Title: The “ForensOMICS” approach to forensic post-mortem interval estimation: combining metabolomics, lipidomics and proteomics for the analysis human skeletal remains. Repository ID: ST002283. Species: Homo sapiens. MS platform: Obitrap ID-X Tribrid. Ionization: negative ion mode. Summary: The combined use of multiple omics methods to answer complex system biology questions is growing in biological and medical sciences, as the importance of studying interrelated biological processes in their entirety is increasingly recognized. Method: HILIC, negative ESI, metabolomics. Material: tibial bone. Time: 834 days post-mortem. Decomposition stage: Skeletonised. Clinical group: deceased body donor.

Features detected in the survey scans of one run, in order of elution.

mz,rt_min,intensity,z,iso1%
980.553,2.83,5.2e4,-,-
725.515,2.83,5.0e4,-,-
391.250,2.83,4.5e4,-,-
391.206,2.83,4.3e4,-,-
519.388,2.83,4.2e4,-,-
379.320,2.83,4.0e4,-,-
600.810,2.83,3.6e4,-,-
494.358,2.84,2.0e5,1,34
477.155,2.84,1.8e5,-,-
436.352,2.84,1.2e5,1,41
533.404,2.84,1.1e5,1,40
471.378,2.84,1.0e5,-,-
397.087,2.84,1.0e5,-,-
452.860,2.84,9.3e4,-,-
588.835,2.84,6.6e4,-,-
396.205,2.84,6.6e4,-,-
589.150,2.84,4.9e4,-,-
607.382,2.84,4.7e4,-,-
536.881,2.84,4.3e4,-,-
711.503,2.84,4.3e4,-,-
385.189,2.84,4.1e4,-,-
672.433,2.84,4.1e4,-,-
400.907,2.84,3.9e4,-,-
714.476,2.84,3.8e4,-,-
751.530,2.85,1.9e5,1,37
588.895,2.85,1.8e5,-,-
514.891,2.85,1.8e5,-,-
551.379,2.85,1.7e5,-,-
528.345,2.85,1.5e5,1,38
591.387,2.85,1.5e5,1,45
527.287,2.85,1.5e5,1,37
577.481,2.85,1.3e5,1,53
475.155,2.85,1.3e5,-,-
474.156,2.85,1.2e5,-,-
637.451,2.85,1.2e5,-,-
582.878,2.85,1.2e5,-,-
587.450,2.85,1.1e5,1,39
527.466,2.85,1.1e5,1,47
611.436,2.85,1.1e5,-,-
600.373,2.85,1.0e5,-,-
373.238,2.85,9.6e4,-,-
471.156,2.85,8.8e4,1,37
540.400,2.85,8.3e4,-,-
549.450,2.85,8.3e4,1,28
575.432,2.85,8.1e4,-,-
747.499,2.85,7.3e4,-,-
660.485,2.85,6.6e4,-,-
443.312,2.85,6.3e4,-,-
676.466,2.85,5.9e4,-,-
433.331,2.85,5.7e4,-,-
501.310,2.85,5.6e4,-,-
627.419,2.85,5.5e4,-,-
531.388,2.85,5.5e4,-,-
620.436,2.85,5.4e4,-,-
656.822,2.85,5.4e4,-,-
463.377,2.85,5.3e4,-,-
503.373,2.85,5.3e4,-,-
645.429,2.85,5.3e4,-,-
607.457,2.85,5.0e4,-,-
499.295,2.85,5.0e4,-,-
431.315,2.85,4.9e4,-,-
538.382,2.85,4.4e4,-,-
371.290,2.85,4.3e4,-,-
424.352,2.85,4.1e4,-,-
537.232,2.85,4.1e4,-,-
644.196,2.85,4.0e4,-,-
873.510,2.85,3.8e4,-,-
380.270,2.86,1.9e5,1,17
513.377,2.86,1.8e5,1,39
477.323,2.86,1.6e5,-,-
1005.566,2.86,1.6e5,1,84
749.514,2.86,1.4e5,1,48
521.404,2.86,1.4e5,1,30
763.573,2.86,1.1e5,1,53
489.320,2.86,1.1e5,-,-
979.550,2.86,1.1e5,-,-
666.478,2.86,1.0e5,-,-
497.278,2.86,1.0e5,-,-
797.525,2.86,9.7e4,-,-
383.351,2.86,9.6e4,-,-
422.111,2.86,9.5e4,-,-
476.156,2.86,9.2e4,-,-
591.460,2.86,8.7e4,-,-
499.435,2.86,8.2e4,-,-
778.510,2.86,8.1e4,1,74
359.260,2.86,6.9e4,-,-
479.157,2.86,6.6e4,-,-
463.325,2.86,6.5e4,-,-
642.375,2.86,6.5e4,-,-
623.435,2.86,6.3e4,-,-
635.436,2.86,6.3e4,-,-
700.463,2.86,6.2e4,-,-
481.284,2.86,6.0e4,-,-
773.485,2.86,5.9e4,-,-
512.175,2.86,5.9e4,-,-
806.620,2.86,5.8e4,-,-
468.895,2.86,5.6e4,-,-
551.465,2.86,5.3e4,-,-
507.320,2.86,5.3e4,-,-
576.469,2.86,5.0e4,-,-
